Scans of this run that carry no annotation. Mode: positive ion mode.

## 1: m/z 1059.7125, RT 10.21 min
strong (>30%): 309.280
medium (5-30%): 89.060 133.087 177.113 281.249 283.265 307.265 310.283 1057.733 1059.717
weak (<5%): 87.043 265.254 282.252 284.269 311.291 339.327 353.307 1056.730 1057.231

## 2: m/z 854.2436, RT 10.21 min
strong (>30%): 309.281
medium (5-30%): 133.086 265.254 283.264 307.265 310.283
weak (<5%): 89.059 135.119 177.115 311.287 481.264 525.290 569.318 832.215 851.543

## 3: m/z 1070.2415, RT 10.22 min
strong (>30%): 309.280
medium (5-30%): 133.086 177.113 281.249 283.264 307.265 310.284 311.293 1066.703 1067.203 1067.708 1068.719
weak (<5%): 89.060 95.086 263.236 265.255 282.253 284.268 308.267 525.290 1067.027 1067.370 1068.210 1070.236

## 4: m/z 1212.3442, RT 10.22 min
strong (>30%): 283.265 309.280
medium (5-30%): 133.086 281.249 284.267 307.264 310.284
weak (<5%): 89.060 177.113 265.254 311.289 353.307 1212.336

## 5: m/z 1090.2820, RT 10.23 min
strong (>30%): 309.280
medium (5-30%): 133.087 281.250 283.265 307.265 310.284 311.291 1088.717
weak (<5%): 89.060 177.113 265.254 284.268 308.267 339.328 353.309 525.288

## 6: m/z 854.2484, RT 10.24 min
strong (>30%): 309.280
medium (5-30%): 133.087 283.264 307.263 310.283
weak (<5%): 89.060 95.085 177.113 247.245 265.255 284.270 308.269 311.290 353.306 525.288 569.312 613.340 833.553 851.538

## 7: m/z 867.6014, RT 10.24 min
strong (>30%): 309.280
medium (5-30%): 133.086 283.265 307.265 310.283
weak (<5%): 95.085 109.102 135.117 177.114 265.253 284.269 308.270 311.292 353.307 525.287 569.315 613.338 789.528

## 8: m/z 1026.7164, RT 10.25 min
strong (>30%): 309.280
medium (5-30%): 89.060 133.087 177.114 265.255 283.264 284.269 307.264 310.284 1022.673 1023.177 1023.676 1024.695 1025.203
weak (<5%): 131.072 281.248 305.158 308.269 311.293 349.186 353.304 701.481 1023.333 1024.186 1026.701

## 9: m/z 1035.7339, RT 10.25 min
strong (>30%): 283.265 309.280
medium (5-30%): 89.060 133.086 177.113 281.249 284.268 307.263 310.284 311.291
weak (<5%): 95.085 175.099 265.254 282.253 308.268 323.259 339.328 437.237 525.287 1032.681 1034.209

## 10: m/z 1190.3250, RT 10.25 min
strong (>30%): 283.264 309.280
medium (5-30%): 133.087 281.248 284.269 307.265 310.284
weak (<5%): 89.060 177.112 265.254 311.289 353.308 1188.343 1190.322

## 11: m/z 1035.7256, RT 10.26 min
strong (>30%): 309.280
medium (5-30%): 89.060 133.086 177.112 281.249 283.264 284.268 307.264 310.283
weak (<5%): 95.086 265.252 308.268 311.293 339.326 353.310 525.291 613.431 1032.182 1032.683 1033.698 1034.206

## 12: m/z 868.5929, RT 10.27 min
strong (>30%): 309.280
medium (5-30%): 133.088 265.253 283.264 307.263 310.283
weak (<5%): 87.044 89.060 109.102 121.102 135.117 247.244 284.272 308.268 311.292 525.286 569.311 745.505

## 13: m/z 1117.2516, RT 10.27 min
strong (>30%): 309.280
medium (5-30%): 133.087 283.264 307.264 308.268 310.284 1114.270 1114.770 1117.255
weak (<5%): 89.060 177.113 265.254 281.249 284.267 311.291 353.307 701.480 1113.749 1115.276 1115.750

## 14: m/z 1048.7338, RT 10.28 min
strong (>30%): 309.280
medium (5-30%): 133.087 281.248 283.264 284.268 307.265 310.283 311.292 1045.191 1045.694 1046.706 1047.213
weak (<5%): 89.060 177.113 265.253 308.268 339.327 437.236 481.256 525.291 569.403 1044.694 1046.191 1048.727

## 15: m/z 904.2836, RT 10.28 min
strong (>30%): 283.264 309.280
medium (5-30%): 89.060 133.086 177.113 265.253 284.269 310.283
weak (<5%): 135.117 239.239 281.250 307.264 311.291 481.257 569.311 613.336 833.552 877.575 900.260 900.590 900.920 901.604

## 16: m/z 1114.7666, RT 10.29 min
strong (>30%): 309.280
medium (5-30%): 133.086 283.265 307.265 308.268 310.283 1111.729
weak (<5%): 89.060 177.113 263.239 265.255 281.248 284.267 311.288 353.306 701.481 1110.731 1111.240 1112.238 1112.748 1113.254 1114.770

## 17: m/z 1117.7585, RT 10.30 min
strong (>30%): 309.280
medium (5-30%): 133.087 281.248 283.264 307.264 308.268 310.284 1114.273 1114.773 1117.757
weak (<5%): 89.060 95.086 177.113 265.253 284.268 311.288 353.304 481.262 569.405 613.428 1113.758 1115.279 1115.761 1116.258

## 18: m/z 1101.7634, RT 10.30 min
strong (>30%): 309.280
medium (5-30%): 133.087 281.248 283.264 284.269 307.264 310.284 1101.761
weak (<5%): 89.060 177.112 221.139 265.254 282.252 308.268 311.291 339.330 525.284 569.318

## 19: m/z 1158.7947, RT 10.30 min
strong (>30%): 309.280
medium (5-30%): 133.087 283.264 307.265 310.283 1157.283 1158.798
weak (<5%): 89.059 177.113 265.253 281.250 284.267 308.268 311.289 353.307 1155.269 1155.769 1156.302 1156.777

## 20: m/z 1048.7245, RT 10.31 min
strong (>30%): 309.280
medium (5-30%): 133.087 177.112 281.249 283.265 307.264 310.283 311.293 1044.688 1045.188 1045.690 1046.706 1047.211
weak (<5%): 89.060 95.085 135.119 265.255 284.266 305.249 308.266 353.308 481.263 525.289 1046.210 1047.015 1048.715

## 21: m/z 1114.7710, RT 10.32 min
strong (>30%): 309.280
medium (5-30%): 133.087 283.264 307.264 308.268 310.283 1111.728
weak (<5%): 89.060 177.112 265.254 281.250 284.270 311.289 353.305 1110.736 1111.224 1112.249 1112.753 1113.251 1114.776

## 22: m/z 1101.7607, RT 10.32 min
strong (>30%): 283.264 309.280
medium (5-30%): 133.087 177.113 281.249 284.269 307.264 310.283 311.291 1101.764
weak (<5%): 87.044 89.061 265.253 282.253 308.267 339.327 353.308 525.287 1100.251

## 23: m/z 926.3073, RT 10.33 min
strong (>30%): 309.280
medium (5-30%): 133.086 283.264 310.283
weak (<5%): 89.059 177.115 265.255 284.269 307.265 311.289 353.305 833.555 922.009 923.012

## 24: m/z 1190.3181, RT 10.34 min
strong (>30%): 283.264 309.280
medium (5-30%): 89.060 133.086 177.114 281.248 284.268 307.266 310.283
weak (<5%): 265.254 282.253 311.287 353.306 1187.842 1188.343 1190.318

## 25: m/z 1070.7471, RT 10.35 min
strong (>30%): 309.280
medium (5-30%): 133.087 281.249 283.265 284.268 307.264 310.284 311.291 1066.693 1067.206 1067.704 1068.718 1069.225
weak (<5%): 89.060 177.113 265.255 308.268 353.306 1067.356 1068.206 1070.732

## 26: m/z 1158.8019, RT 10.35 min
strong (>30%): 309.280
medium (5-30%): 133.087 177.114 283.264 284.268 307.265 308.268 310.283 1156.778 1157.276 1158.795
weak (<5%): 89.060 265.255 281.248 311.289 353.308 525.289 569.310 1155.277 1155.762 1156.309

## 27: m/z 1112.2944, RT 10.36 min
strong (>30%): 309.280
medium (5-30%): 133.087 283.264 307.264 308.267 310.283 1110.729
weak (<5%): 89.060 177.113 265.254 281.249 284.266 311.291 339.325 437.234 481.262 525.292 613.431

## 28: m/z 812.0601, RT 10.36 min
strong (>30%): 184.074 283.263 309.280
medium (5-30%): 87.044 133.086 146.981 177.113 200.123 203.128 307.263 310.284 627.535 751.523 808.537 809.540
weak (<5%): 109.103 117.090 135.115 145.086 204.131 261.172 265.253 281.249 284.268 525.293 605.553 745.504 789.529

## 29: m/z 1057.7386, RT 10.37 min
strong (>30%): 309.280
medium (5-30%): 133.087 281.249 283.264 284.266 307.264 310.284 311.292
weak (<5%): 87.044 89.060 177.113 265.255 282.252 308.270 339.329 481.266

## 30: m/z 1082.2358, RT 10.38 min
strong (>30%): 309.280
medium (5-30%): 133.086 177.113 281.248 283.265 284.269 307.264 310.284 311.290 1079.247 1079.745 1080.254 1080.712 1082.233
weak (<5%): 89.059 265.252 282.251 308.268 339.327 393.214 437.235 481.265 525.290 569.315 613.428 789.529 1078.731 1080.361

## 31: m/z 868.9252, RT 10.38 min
strong (>30%): 309.280
medium (5-30%): 133.086 283.264 307.263 310.284
weak (<5%): 89.060 95.085 135.117 265.254 284.271 311.290 481.266 525.285 569.316 613.343 657.358

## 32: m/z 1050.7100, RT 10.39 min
strong (>30%): 309.280
medium (5-30%): 133.086 177.113 281.250 283.265 284.269 307.265 310.283 311.292 1046.706 1047.212 1047.709 1050.709
weak (<5%): 89.060 95.086 265.253 308.269 335.297 349.187 353.305 481.264 525.289 569.315 613.343 613.424 1048.221 1048.719

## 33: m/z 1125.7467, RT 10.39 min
strong (>30%): 283.264 309.279
medium (5-30%): 133.087 177.113 281.248 284.268 307.264 310.283 1123.775 1125.758
weak (<5%): 89.060 175.097 265.255 282.252 308.268 311.288 353.306 481.263 525.288 569.311 569.406 613.341 613.427 657.464 701.482 1122.766 1123.271

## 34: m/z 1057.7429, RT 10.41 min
strong (>30%): 283.265 309.280
medium (5-30%): 133.087 281.248 307.265 310.283 311.291
weak (<5%): 89.059 177.113 265.255 282.253 284.269 308.266 339.326 353.305 525.291 1054.723

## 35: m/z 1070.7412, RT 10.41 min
strong (>30%): 309.280
medium (5-30%): 133.087 281.249 283.265 307.264 308.269 310.283 1067.205 1067.708 1068.213 1068.720 1069.227
weak (<5%): 89.059 177.112 265.251 282.251 284.267 311.290 353.305 525.293 1066.704 1067.029 1067.354 1070.736

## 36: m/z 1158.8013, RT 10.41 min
strong (>30%): 309.280
medium (5-30%): 133.087 177.113 283.264 284.267 307.265 310.283 1156.785 1157.282 1158.794
weak (<5%): 89.061 265.252 281.249 308.268 311.290 353.306 525.286 569.312 745.507 1154.751 1155.276 1155.771 1156.291

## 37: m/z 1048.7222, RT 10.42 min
strong (>30%): 309.280
medium (5-30%): 89.060 133.086 177.113 265.254 281.249 283.264 284.269 307.264 310.284 311.295 1044.685 1045.191 1045.693 1046.194 1046.704 1047.215
weak (<5%): 95.085 109.101 305.249 308.266 339.324 525.287 525.376 569.317 657.450 1047.021 1048.715

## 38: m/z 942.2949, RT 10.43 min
strong (>30%): 309.280
medium (5-30%): 133.087 283.266 310.284
weak (<5%): 89.060 177.113 265.257 281.249 307.266 311.294 339.328 353.307 569.318

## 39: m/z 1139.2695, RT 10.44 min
strong (>30%): 309.280
medium (5-30%): 133.087 281.249 283.264 307.265 308.268 310.284 1135.770 1136.283 1136.783 1137.289 1139.267
weak (<5%): 89.060 177.113 263.238 265.255 284.267 311.287 353.305 437.237 481.259 525.288 569.318 569.405 745.516 1135.265

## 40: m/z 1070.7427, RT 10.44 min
strong (>30%): 309.280
medium (5-30%): 133.087 177.113 281.248 283.264 307.264 310.284 311.290 1067.205 1067.703 1068.719 1069.224
weak (<5%): 89.060 263.237 265.254 284.268 308.266 353.305 1066.704 1067.019 1067.363 1068.211

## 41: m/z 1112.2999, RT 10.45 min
strong (>30%): 309.280
medium (5-30%): 133.086 283.264 307.264 308.268 310.284 1110.726
weak (<5%): 89.060 177.114 265.254 281.247 284.269 311.289 353.307

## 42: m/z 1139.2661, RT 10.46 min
strong (>30%): 309.280
medium (5-30%): 133.087 283.265 307.264 310.283 1135.771 1136.283 1136.783 1137.291 1139.267
weak (<5%): 89.060 177.114 265.254 281.248 284.268 308.268 311.287 481.260 525.286 569.317 701.481 745.508 1135.261

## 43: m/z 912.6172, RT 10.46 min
strong (>30%): 309.280
medium (5-30%): 133.086 283.264 310.284
weak (<5%): 89.060 95.086 177.113 265.255 311.287 833.557 912.607

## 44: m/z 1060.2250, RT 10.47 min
strong (>30%): 309.280
medium (5-30%): 133.086 281.248 283.264 307.265 310.283 1057.230 1057.733 1058.704 1060.224
weak (<5%): 87.044 89.060 95.086 121.101 177.113 265.254 282.252 284.267 308.268 311.292 339.327 353.307 481.262 525.288 745.509 789.540 1056.724 1058.235

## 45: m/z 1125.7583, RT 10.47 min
strong (>30%): 283.264 309.280
medium (5-30%): 133.087 177.112 281.249 284.269 307.264 308.269 310.284 1123.769 1125.756
weak (<5%): 89.060 265.253 311.289 353.307 437.238 481.263 525.288 569.314 657.457 745.508 1094.739 1095.246 1122.258 1122.753 1123.281

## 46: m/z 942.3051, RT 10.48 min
strong (>30%): 309.280
medium (5-30%): 133.087 283.265 310.285 311.291
weak (<5%): 89.060 95.085 177.113 265.255 281.249 284.268 307.261 525.287 613.340 877.591 940.649 942.297

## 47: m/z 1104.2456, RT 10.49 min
strong (>30%): 309.280
medium (5-30%): 133.087 177.113 281.249 283.265 307.264 310.283 1101.257 1101.767 1104.246
weak (<5%): 89.060 95.086 265.254 284.270 308.266 311.292 353.306 437.241 481.264 525.289 569.314 613.432 745.503 1100.740 1102.265

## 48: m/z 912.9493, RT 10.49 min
strong (>30%): 309.280
medium (5-30%): 133.087 283.265 310.284
weak (<5%): 89.060 135.118 177.112 247.244 265.255 284.266 307.267 311.291 353.307 481.263 525.288 569.315 834.559 877.587 891.590 909.571 910.587

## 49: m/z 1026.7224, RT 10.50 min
strong (>30%): 309.280
medium (5-30%): 89.059 133.086 265.252 281.247 283.264 284.268 307.265 310.284 1022.671 1023.177 1023.677 1024.181 1024.693 1025.194
weak (<5%): 121.100 177.113 305.252 308.266 311.288 323.260 339.326 525.290 569.318 657.457 1023.008 1023.341 1024.012

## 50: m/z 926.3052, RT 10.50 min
strong (>30%): 309.280
medium (5-30%): 133.087 283.265 310.284
weak (<5%): 95.086 135.118 177.114 247.244 265.254 284.271 307.266 311.290 339.332 353.305 525.286 789.534 922.617 923.014

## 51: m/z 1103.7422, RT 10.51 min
strong (>30%): 309.280
medium (5-30%): 133.087 177.114 281.249 283.264 284.270 307.265 310.284 1101.252 1101.762 1103.746
weak (<5%): 89.060 109.101 265.253 282.252 308.269 311.288 569.315 745.500 1100.748

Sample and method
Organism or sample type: Leptospira
Acquired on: maXis
Sample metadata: medium: minimal medium (MM); method: C18 RP-UHPLC, maXis Impact, positive mode; extract: 80 mL culture volume extracted
Accession: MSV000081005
